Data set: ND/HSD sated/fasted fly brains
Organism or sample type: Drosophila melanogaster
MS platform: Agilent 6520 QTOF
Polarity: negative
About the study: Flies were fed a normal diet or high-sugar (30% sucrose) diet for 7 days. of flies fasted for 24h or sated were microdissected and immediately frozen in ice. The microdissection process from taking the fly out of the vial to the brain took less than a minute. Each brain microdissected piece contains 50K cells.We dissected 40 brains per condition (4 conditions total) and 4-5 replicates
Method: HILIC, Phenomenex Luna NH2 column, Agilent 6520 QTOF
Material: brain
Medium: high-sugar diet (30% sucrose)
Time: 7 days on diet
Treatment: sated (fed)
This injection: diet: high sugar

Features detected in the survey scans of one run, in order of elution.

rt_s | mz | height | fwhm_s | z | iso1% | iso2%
1507 | 621.818 | 6.9e2 | 12 | - | - | -
1508 | 150.943 | 8.2e2 | 13 | - | - | -
1510 | 313.897 | 9.6e2 | 5 | - | - | -
1511 | 550.765 | 7.5e2 | 29 | - | - | -
1511 | 233.046 | 7.2e2 | 8 | - | - | -
1512 | 594.771 | 1.4e3 | 10 | - | - | -
1513 | 416.869 | 1.3e3 | 33 | - | - | -
1513 | 196.908 | 1.1e3 | 9 | - | - | -
1513 | 374.859 | 1.0e3 | 6 | - | - | -
1513 | 640.783 | 8.7e2 | 27 | - | - | -
1514 | 260.922 | 1.2e3 | 7 | - | - | -
1515 | 254.955 | 9.7e2 | 27 | - | - | -
1516 | 551.820 | 7.7e2 | 10 | - | - | -
1517 | 1002.924 | 9.2e2 | 17 | - | - | -
1518 | 415.873 | 1.7e3 | 84 | - | - | -
1518 | 413.824 | 1.3e3 | 16 | - | - | -
1518 | 176.932 | 1.2e3 | 6 | - | - | -
1518 | 371.867 | 1.1e3 | 24 | - | - | -
1518 | 378.990 | 8.4e2 | 32 | - | - | -
1518 | 235.917 | 7.6e2 | 7 | - | - | -
1519 | 254.906 | 1.8e3 | 69 | - | - | -
1519 | 337.062 | 6.9e2 | 19 | - | - | -
1521 | 691.979 | 7.0e2 | 21 | - | - | -
1522 | 621.825 | 7.4e2 | 37 | - | - | -
1523 | 457.832 | 2.0e3 | 184 | - | - | -
1523 | 212.912 | 1.0e3 | 44 | - | - | -
1525 | 637.783 | 9.1e2 | 42 | - | - | -
1525 | 285.044 | 7.3e2 | 7 | - | - | -
1525 | 658.784 | 7.1e2 | 11 | - | - | -
1526 | 726.787 | 6.8e2 | 85 | 1 | 42 | -
1528 | 176.928 | 1.7e3 | 14 | - | - | -
1528 | 374.854 | 1.6e3 | 118 | - | - | -
1528 | 416.870 | 1.5e3 | 7 | - | - | -
1528 | 354.856 | 1.4e3 | 90 | - | - | -
1528 | 253.021 | 8.7e2 | 24 | - | - | -
1528 | 295.887 | 8.6e2 | 19 | - | - | -
1529 | 519.849 | 2.4e3 | 140 | - | - | -
1529 | 656.793 | 2.4e3 | 195 | - | - | -
1529 | 186.975 | 1.9e3 | 25 | - | - | -
1529 | 138.937 | 1.7e3 | 28 | - | - | -
1529 | 314.899 | 1.4e3 | 10 | - | - | -
1529 | 637.787 | 1.0e3 | 106 | - | - | -
1529 | 343.995 | 7.3e2 | 28 | - | - | -
1530 | 579.816 | 2.6e3 | 282 | - | - | -
1530 | 288.912 | 2.0e3 | 12 | - | - | -
1530 | 520.847 | 1.6e3 | 226 | - | - | -
1530 | 490.800 | 1.5e3 | 58 | - | - | -
1530 | 477.839 | 1.4e3 | 37 | - | - | -
1530 | 622.825 | 1.2e3 | 125 | - | - | -
1530 | 332.887 | 1.1e3 | 19 | - | - | -
1530 | 502.836 | 1.0e3 | 25 | - | - | -
1530 | 681.792 | 1.0e3 | 81 | - | - | -
1530 | 640.781 | 9.8e2 | 74 | - | - | -
1530 | 319.886 | 6.8e2 | 21 | - | - | -
1531 | 577.819 | 2.5e3 | 319 | - | - | -
1531 | 458.830 | 2.0e3 | 89 | - | - | -
1531 | 330.904 | 1.8e3 | 52 | - | - | -
1531 | 442.869 | 1.5e3 | 43 | - | - | -
1531 | 499.842 | 1.5e3 | 169 | - | - | -
1531 | 212.914 | 1.5e3 | 29 | - | - | -
1531 | 114.927 | 1.4e3 | 34 | - | - | -
1531 | 432.831 | 1.2e3 | 43 | - | - | -
1531 | 176.978 | 1.1e3 | 18 | - | - | -
1531 | 492.804 | 9.2e2 | 32 | - | - | -
1531 | 761.768 | 8.5e2 | 45 | 1 | 72 | -
1532 | 371.869 | 1.6e3 | 56 | - | - | -
1532 | 353.857 | 1.4e3 | 59 | - | - | -
1532 | 612.785 | 1.4e3 | 108 | 1 | 61 | -
1532 | 655.794 | 1.3e3 | 104 | - | - | -
1532 | 535.085 | 1.1e3 | 12 | - | - | -
1532 | 431.834 | 9.4e2 | 84 | - | - | -
1532 | 804.763 | 7.7e2 | 22 | - | - | -
1532 | 313.898 | 6.8e2 | 17 | - | - | -
1533 | 580.814 | 1.9e3 | 168 | 1 | 42 | -
1533 | 1000.934 | 1.1e3 | 11 | - | - | -
1533 | 491.801 | 8.2e2 | 51 | - | - | -
1533 | 195.940 | 8.2e2 | 14 | - | - | -
1533 | 350.852 | 7.7e2 | 30 | - | - | -
1533 | 255.235 | 7.3e2 | 11 | - | - | -
1534 | 639.783 | 1.3e3 | 141 | - | - | -
1534 | 595.791 | 1.0e3 | 18 | - | - | -
1534 | 285.048 | 9.6e2 | 48 | - | - | -
1534 | 597.818 | 7.1e2 | 15 | - | - | -
1534 | 175.953 | 7.0e2 | 23 | - | - | -
1535 | 596.807 | 1.3e3 | 8 | - | - | -
1535 | 734.769 | 1.2e3 | 147 | - | - | -
1535 | 544.846 | 9.7e2 | 22 | - | - | -
1535 | 291.089 | 9.0e2 | 9 | - | - | -
1535 | 630.793 | 8.3e2 | 121 | - | - | -
1535 | 285.098 | 7.6e2 | 24 | - | - | -
1535 | 736.766 | 6.8e2 | 40 | - | - | -
1536 | 272.883 | 1.2e3 | 16 | - | - | -
1536 | 339.895 | 1.2e3 | 94 | - | - | -
1536 | 330.846 | 9.0e2 | 13 | - | - | -
1537 | 137.937 | 2.0e3 | 37 | - | - | -
1537 | 214.915 | 1.9e3 | 52 | - | - | -
1537 | 559.806 | 6.9e2 | 35 | - | - | -
1538 | 553.817 | 1.2e3 | 107 | - | - | -
1538 | 390.865 | 1.1e3 | 35 | - | - | -
1538 | 698.755 | 7.9e2 | 16 | - | - | -
1539 | 700.797 | 1.1e3 | 199 | - | - | -
1539 | 502.842 | 9.5e2 | 4 | - | - | -
1539 | 551.817 | 8.8e2 | 42 | - | - | -
1539 | 716.761 | 7.9e2 | 54 | 1 | 60 | -
1540 | 880.023 | 1.6e3 | 31 | - | - | -
1540 | 208.072 | 1.0e3 | 23 | - | - | -
1541 | 260.919 | 1.6e3 | 62 | - | - | -
1541 | 682.791 | 1.5e3 | 197 | - | - | -
1541 | 197.040 | 9.8e2 | 48 | - | - | -
1541 | 254.955 | 9.4e2 | 10 | - | - | -
1541 | 691.975 | 8.2e2 | 14 | - | - | -
1541 | 838.745 | 7.8e2 | 190 | - | - | -
1541 | 516.797 | 7.6e2 | 7 | - | - | -
1542 | 318.888 | 2.6e3 | 76 | 1 | 22 | -
1542 | 455.835 | 1.9e3 | 92 | - | - | -
1542 | 288.909 | 1.9e3 | 29 | - | - | -
1542 | 252.923 | 1.7e3 | 28 | - | - | -
1542 | 276.878 | 1.1e3 | 17 | - | - | -
1542 | 379.909 | 9.6e2 | 46 | - | - | -
1542 | 983.993 | 8.7e2 | 10 | - | - | -
1542 | 550.769 | 8.2e2 | 44 | - | - | -
1542 | 248.970 | 8.1e2 | 21 | - | - | -
1542 | 598.820 | 7.4e2 | 45 | - | - | -
1542 | 699.799 | 7.4e2 | 116 | - | - | -
1543 | 430.835 | 2.6e3 | 191 | - | - | -
1543 | 457.832 | 2.5e3 | 271 | - | - | -
1543 | 439.876 | 2.2e3 | 222 | - | - | -
1543 | 380.906 | 2.2e3 | 71 | - | - | -
1543 | 259.921 | 2.1e3 | 53 | - | - | -
1543 | 533.812 | 1.9e3 | 348 | - | - | -
1543 | 311.904 | 1.8e3 | 32 | - | - | -
1543 | 596.814 | 1.6e3 | 105 | - | - | -
1543 | 477.840 | 1.5e3 | 181 | 1 | 49 | -
1543 | 314.891 | 1.4e3 | 44 | - | - | -
1543 | 760.768 | 1.4e3 | 206 | - | - | -
1543 | 554.816 | 1.2e3 | 176 | 1 | 46 | -
1543 | 502.837 | 8.5e2 | 19 | - | - | -
1543 | 452.824 | 8.1e2 | 37 | - | - | -
1543 | 735.769 | 7.6e2 | 168 | - | - | -
1544 | 595.791 | 1.1e3 | 8 | - | - | -
1544 | 198.953 | 9.4e2 | 47 | - | - | -
1544 | 253.022 | 7.9e2 | 18 | - | - | -
1544 | 864.737 | 7.4e2 | 159 | - | - | -
1544 | 313.904 | 7.3e2 | 8 | - | - | -
1545 | 594.776 | 2.2e3 | 66 | - | - | -
1545 | 176.932 | 1.8e3 | 30 | - | - | -
1545 | 138.940 | 1.1e3 | 12 | - | - | -
1546 | 176.046 | 1.1e3 | 75 | - | - | -
1546 | 348.860 | 8.1e2 | 30 | - | - | -
1546 | 317.893 | 8.1e2 | 61 | - | - | -
1546 | 152.934 | 7.1e2 | 5 | - | - | -
1547 | 255.234 | 9.1e2 | 27 | - | - | -
1549 | 311.905 | 1.5e3 | 9 | - | - | -
1549 | 358.882 | 1.3e3 | 7 | - | - | -
1550 | 655.791 | 9.6e2 | 8 | - | - | -
1551 | 122.034 | 1.8e3 | 40 | - | - | -
1551 | 657.793 | 1.3e3 | 271 | - | - | -
1551 | 560.809 | 1.2e3 | 21 | - | - | -
1551 | 150.937 | 8.8e2 | 7 | - | - | -
1551 | 276.933 | 7.8e2 | 8 | - | - | -
1552 | 354.856 | 1.3e3 | 28 | - | - | -
1552 | 956.979 | 1.1e3 | 5 | - | - | -
1552 | 176.044 | 1.1e3 | 9 | - | - | -
1552 | 271.882 | 6.9e2 | 31 | - | - | -
1553 | 413.874 | 1.5e3 | 5 | - | - | -
1553 | 138.938 | 1.5e3 | 9 | - | - | -
1553 | 413.824 | 1.4e3 | 5 | - | - | -
1553 | 373.863 | 7.1e2 | 21 | - | - | -
1554 | 319.888 | 7.0e2 | 43 | - | - | -
1557 | 253.019 | 7.2e2 | 18 | - | - | -
1558 | 330.845 | 8.1e2 | 26 | - | - | -
1559 | 150.942 | 7.4e2 | 6 | - | - | -
1563 | 272.883 | 1.0e3 | 13 | - | - | -
1563 | 516.807 | 9.6e2 | 28 | - | - | -
1564 | 560.805 | 9.6e2 | 38 | - | - | -
1565 | 392.857 | 7.9e2 | 25 | - | - | -
1568 | 254.908 | 1.3e3 | 4 | - | - | -
1568 | 655.794 | 1.0e3 | 28 | - | - | -
1568 | 276.879 | 7.3e2 | 14 | - | - | -
1570 | 186.976 | 1.3e3 | 16 | - | - | -
1570 | 505.985 | 1.0e3 | 14 | - | - | -
1570 | 212.913 | 9.9e2 | 17 | - | - | -
1570 | 59.015 | 7.7e2 | 21 | - | - | -
1571 | 442.871 | 1.1e3 | 16 | - | - | -
1571 | 390.865 | 7.7e2 | 13 | - | - | -
1572 | 274.880 | 2.6e3 | 14 | - | - | -
1574 | 505.991 | 9.9e2 | 7 | - | - | -
1575 | 1030.017 | 9.1e2 | 17 | - | - | -
1576 | 272.881 | 9.6e2 | 32 | - | - | -
1576 | 622.817 | 7.6e2 | 11 | - | - | -
1576 | 379.914 | 7.6e2 | 11 | - | - | -
1581 | 400.861 | 7.4e2 | 22 | - | - | -
1581 | 597.820 | 7.2e2 | 36 | - | - | -
1582 | 390.863 | 9.0e2 | 6 | - | - | -
1582 | 554.811 | 9.0e2 | 9 | - | - | -
1583 | 254.907 | 1.7e3 | 14 | - | - | -
1583 | 490.802 | 1.6e3 | 137 | 1 | 35 | -
1584 | 196.907 | 1.8e3 | 72 | - | - | -
1584 | 416.873 | 1.4e3 | 34 | - | - | -
1584 | 254.957 | 1.2e3 | 16 | - | - | -
1584 | 276.933 | 9.6e2 | 20 | - | - | -
1584 | 98.953 | 8.5e2 | 18 | - | - | -
1584 | 134.972 | 8.2e2 | 33 | - | - | -
1584 | 176.981 | 7.8e2 | 18 | - | - | -
1585 | 138.937 | 1.5e3 | 34 | - | - | -
1585 | 330.899 | 1.3e3 | 8 | - | - | -
1585 | 252.922 | 1.1e3 | 17 | - | - | -
1585 | 432.833 | 1.0e3 | 38 | - | - | -
1585 | 502.838 | 9.2e2 | 32 | - | - | -
1585 | 212.912 | 8.8e2 | 8 | - | - | -
1586 | 354.856 | 1.5e3 | 76 | - | - | -
1586 | 339.897 | 1.3e3 | 17 | - | - | -
1586 | 358.881 | 1.3e3 | 81 | - | - | -
1586 | 379.906 | 9.8e2 | 10 | - | - | -
1586 | 337.063 | 7.8e2 | 26 | - | - | -
1587 | 260.918 | 1.5e3 | 8 | - | - | -
1587 | 314.892 | 1.2e3 | 11 | - | - | -
1587 | 655.791 | 1.0e3 | 18 | - | - | -
1587 | 248.973 | 7.5e2 | 10 | - | - | -
1587 | 197.040 | 6.9e2 | 7 | - | - | -
1588 | 442.869 | 1.3e3 | 26 | - | - | -
1588 | 353.858 | 1.2e3 | 16 | - | - | -
1589 | 554.817 | 9.1e2 | 29 | - | - | -
1590 | 276.879 | 7.9e2 | 33 | - | - | -
1590 | 255.235 | 7.4e2 | 11 | - | - | -
1591 | 332.885 | 8.0e2 | 8 | - | - | -
1592 | 537.803 | 8.6e2 | 19 | - | - | -
1593 | 176.937 | 9.9e2 | 7 | - | - | -
1593 | 516.807 | 8.3e2 | 6 | - | - | -
1593 | 699.804 | 7.7e2 | 5 | - | - | -
1593 | 708.777 | 7.2e2 | 83 | - | - | -
1595 | 196.906 | 1.2e3 | 11 | - | - | -
1596 | 622.819 | 9.0e2 | 6 | - | - | -
1596 | 313.904 | 6.8e2 | 5 | - | - | -
1600 | 254.909 | 1.3e3 | 11 | - | - | -
1600 | 270.930 | 7.4e2 | 7 | - | - | -
1600 | 786.753 | 7.1e2 | 11 | - | - | -
1602 | 413.861 | 1.4e3 | 8 | - | - | -
1602 | 197.041 | 8.7e2 | 18 | - | - | -
1604 | 196.910 | 1.3e3 | 8 | - | - | -
1604 | 186.976 | 1.1e3 | 16 | - | - | -
1604 | 1030.005 | 6.9e2 | 23 | - | - | -
1604 | 701.790 | 6.9e2 | 20 | - | - | -
1606 | 198.956 | 6.9e2 | 20 | - | - | -
1606 | 330.902 | 1.4e3 | 14 | - | - | -
1606 | 312.985 | 8.5e2 | 38 | - | - | -
1606 | 640.782 | 8.1e2 | 11 | - | - | -
1607 | 537.809 | 7.8e2 | 36 | - | - | -
1609 | 197.039 | 7.4e2 | 7 | - | - | -
1610 | 288.911 | 2.1e3 | 49 | - | - | -
1610 | 655.789 | 1.3e3 | 16 | - | - | -
1610 | 374.851 | 1.1e3 | 7 | - | - | -
1610 | 252.925 | 1.0e3 | 30 | - | - | -
1610 | 390.869 | 1.0e3 | 33 | - | - | -
1610 | 134.973 | 7.5e2 | 19 | - | - | -
1610 | 175.955 | 7.2e2 | 19 | - | - | -
1610 | 348.860 | 7.2e2 | 14 | - | - | -
1611 | 257.925 | 2.6e3 | 36 | - | - | -
1611 | 416.874 | 1.5e3 | 74 | - | - | -
1611 | 330.911 | 1.3e3 | 27 | - | - | -
1611 | 520.852 | 1.2e3 | 13 | - | - | -
1611 | 550.769 | 8.5e2 | 35 | - | - | -
1611 | 319.890 | 7.3e2 | 29 | - | - | -
1611 | 174.055 | 7.1e2 | 10 | - | - | -
1612 | 638.783 | 2.1e3 | 319 | - | - | -
1612 | 155.061 | 1.1e3 | 61 | - | - | -
1612 | 478.839 | 1.0e3 | 37 | - | - | -
1613 | 353.860 | 1.3e3 | 23 | - | - | -
1613 | 374.856 | 1.1e3 | 16 | - | - | -
1613 | 276.931 | 8.6e2 | 7 | - | - | -
1613 | 551.819 | 6.9e2 | 15 | - | - | -
1614 | 214.914 | 2.2e3 | 113 | - | - | -
1614 | 132.937 | 1.9e3 | 67 | - | - | -
1614 | 330.850 | 7.9e2 | 23 | - | - | -
1614 | 287.914 | 7.9e2 | 42 | - | - | -
1614 | 317.892 | 7.5e2 | 14 | - | - | -
1615 | 176.931 | 1.7e3 | 15 | - | - | -
1615 | 254.906 | 1.4e3 | 26 | - | - | -
1615 | 612.786 | 1.3e3 | 51 | 1 | 51 | 55
1615 | 658.792 | 9.0e2 | 35 | - | - | -
1615 | 366.888 | 7.3e2 | 37 | - | - | -
1616 | 371.870 | 1.4e3 | 18 | - | - | -
1616 | 596.815 | 1.3e3 | 72 | - | - | -
1616 | 339.897 | 1.3e3 | 67 | - | - | -
1616 | 364.891 | 1.1e3 | 63 | - | - | -
1616 | 233.041 | 9.6e2 | 7 | - | - | -
1616 | 212.914 | 9.1e2 | 24 | - | - | -
1616 | 664.790 | 7.5e2 | 6 | - | - | -
1616 | 313.907 | 7.1e2 | 22 | - | - | -
1617 | 399.863 | 1.4e3 | 78 | 1 | 34 | -
1617 | 314.894 | 1.0e3 | 10 | - | - | -
1617 | 554.818 | 9.8e2 | 51 | - | - | -
1617 | 253.021 | 9.5e2 | 21 | - | - | -
1617 | 663.788 | 9.5e2 | 10 | - | - | -
1617 | 255.232 | 8.7e2 | 6 | - | - | -
1617 | 291.087 | 8.0e2 | 21 | - | - | -
1617 | 208.069 | 7.9e2 | 9 | - | - | -
1617 | 699.793 | 7.4e2 | 12 | - | - | -
1617 | 337.064 | 7.2e2 | 27 | - | - | -
1618 | 520.848 | 1.7e3 | 95 | 1 | 32 | -
1618 | 114.927 | 8.0e2 | 89 | - | - | -
1618 | 621.826 | 7.7e2 | 41 | - | - | -
1618 | 640.786 | 7.5e2 | 19 | - | - | -
1618 | 343.998 | 7.5e2 | 11 | - | - | -
1618 | 630.798 | 7.4e2 | 7 | - | - | -
1618 | 762.769 | 7.3e2 | 17 | 1 | 42 | -
1618 | 786.767 | 6.9e2 | 8 | - | - | -
1619 | 519.850 | 2.4e3 | 105 | - | - | -
1619 | 353.856 | 1.3e3 | 8 | - | - | -
1619 | 379.910 | 9.6e2 | 24 | - | - | -
1619 | 550.765 | 8.6e2 | 6 | - | - | -
1619 | 477.176 | 7.4e2 | 17 | - | - | -
1620 | 287.910 | 8.4e2 | 20 | - | - | -
1623 | 597.823 | 7.2e2 | 24 | - | - | -
1624 | 225.516 | 1.5e3 | 8 | - | - | -
1624 | 553.818 | 1.2e3 | 70 | - | - | -
1624 | 560.808 | 1.2e3 | 84 | - | - | -
1624 | 761.768 | 7.4e2 | 64 | - | - | -
1625 | 285.050 | 8.3e2 | 44 | - | - | -
1625 | 672.755 | 6.8e2 | 30 | - | - | -
1626 | 318.889 | 2.4e3 | 79 | 1 | 34 | -
1626 | 595.796 | 9.2e2 | 14 | - | - | -
1626 | 658.792 | 8.2e2 | 26 | - | - | -
1626 | 226.009 | 7.5e2 | 14 | - | - | -
1627 | 270.882 | 2.5e3 | 63 | - | - | -
1627 | 439.876 | 2.4e3 | 77 | - | - | -
1627 | 458.831 | 2.0e3 | 150 | - | - | -
1627 | 499.843 | 1.5e3 | 119 | - | - | -
1627 | 186.978 | 1.5e3 | 15 | - | - | -
1627 | 208.072 | 9.1e2 | 16 | - | - | -
1627 | 683.790 | 8.7e2 | 34 | - | - | -
1627 | 275.880 | 8.2e2 | 41 | - | - | -
1627 | 726.789 | 7.3e2 | 19 | - | - | -
1628 | 311.905 | 2.6e3 | 42 | - | - | -
1628 | 214.917 | 1.9e3 | 7 | - | - | -
1628 | 413.878 | 1.8e3 | 10 | - | - | -
1628 | 260.920 | 1.6e3 | 75 | - | - | -
1628 | 235.182 | 1.5e3 | 45 | - | - | -
1628 | 655.796 | 9.8e2 | 66 | - | - | -
1628 | 253.024 | 8.7e2 | 13 | - | - | -
1628 | 295.890 | 8.3e2 | 35 | - | - | -
1628 | 287.915 | 7.8e2 | 9 | - | - | -
1628 | 138.941 | 7.5e2 | 8 | - | - | -
1629 | 176.932 | 1.1e3 | 33 | - | - | -
1630 | 544.848 | 7.8e2 | 42 | - | - | -
1631 | 315.029 | 2.2e3 | 5 | - | - | -
1632 | 196.904 | 1.6e3 | 12 | - | - | -
1632 | 312.983 | 7.4e2 | 9 | - | - | -
1632 | 330.848 | 7.3e2 | 35 | - | - | -
1633 | 596.814 | 1.1e3 | 16 | - | - | -
1633 | 550.770 | 7.0e2 | 79 | - | - | -
1634 | 413.824 | 1.7e3 | 34 | - | - | -
1634 | 276.108 | 1.2e3 | 9 | - | - | -
1634 | 314.895 | 9.5e2 | 11 | - | - | -
1634 | 166.021 | 8.4e2 | 5 | - | - | -
1634 | 209.933 | 8.2e2 | 39 | - | - | -
1634 | 431.837 | 8.1e2 | 55 | - | - | -
1635 | 621.823 | 7.9e2 | 15 | - | - | -
1635 | 374.852 | 7.5e2 | 12 | - | - | -
1636 | 681.799 | 7.9e2 | 8 | - | - | -
1637 | 416.269 | 1.0e3 | 37 | - | - | -
1637 | 276.929 | 9.9e2 | 30 | - | - | -
1637 | 293.177 | 9.3e2 | 25 | - | - | -
1638 | 257.925 | 2.3e3 | 42 | - | - | -
1638 | 212.911 | 9.1e2 | 11 | - | - | -
1638 | 640.782 | 8.3e2 | 58 | - | - | -
1639 | 166.024 | 1.2e3 | 14 | - | - | -
1639 | 143.108 | 7.4e2 | 35 | - | - | -
1640 | 915.397 | 7.7e2 | 9 | - | - | -
1641 | 281.251 | 1.5e3 | 10 | - | - | -
1641 | 617.413 | 1.1e3 | 8 | - | - | -
1641 | 138.936 | 1.0e3 | 12 | - | - | -
1641 | 379.908 | 9.4e2 | 20 | - | - | -
1641 | 285.050 | 8.3e2 | 7 | - | - | -
1641 | 1030.023 | 7.1e2 | 7 | - | - | -
1641 | 115.076 | 6.9e2 | 28 | - | - | -
1642 | 923.734 | 2.3e3 | 11 | 3 | 118 | -
1642 | 658.787 | 7.7e2 | 9 | - | - | -
1642 | 134.974 | 7.4e2 | 20 | - | - | -
1642 | 116.997 | 6.8e2 | 15 | - | - | -
1643 | 196.907 | 1.5e3 | 22 | - | - | -
1643 | 291.085 | 1.0e3 | 45 | - | - | -
1643 | 693.447 | 9.3e2 | 11 | 1 | 60 | -
1643 | 174.060 | 8.2e2 | 24 | - | - | -
1643 | 701.802 | 7.7e2 | 40 | - | - | -
1643 | 934.081 | 7.7e2 | 8 | - | - | -
1643 | 849.404 | 7.6e2 | 8 | 1 | 48 | -
1644 | 214.917 | 1.5e3 | 8 | - | - | -
1644 | 533.354 | 1.0e3 | 8 | - | - | -
1644 | 138.938 | 9.3e2 | 23 | - | - | -
1644 | 669.451 | 8.2e2 | 11 | 1 | 50 | -
1644 | 337.064 | 7.4e2 | 40 | - | - | -
1645 | 851.419 | 2.5e3 | 10 | 1 | 49 | -
1645 | 827.421 | 1.4e3 | 10 | 1 | 47 | -
1645 | 933.740 | 1.2e3 | 6 | - | - | -
1645 | 929.395 | 9.9e2 | 12 | 1 | 65 | -
1645 | 801.406 | 9.4e2 | 11 | 1 | 59 | -
1645 | 825.403 | 8.2e2 | 7 | 1 | 54 | -
1645 | 622.816 | 7.8e2 | 10 | - | - | -
1646 | 671.464 | 1.6e3 | 10 | 1 | 43 | -
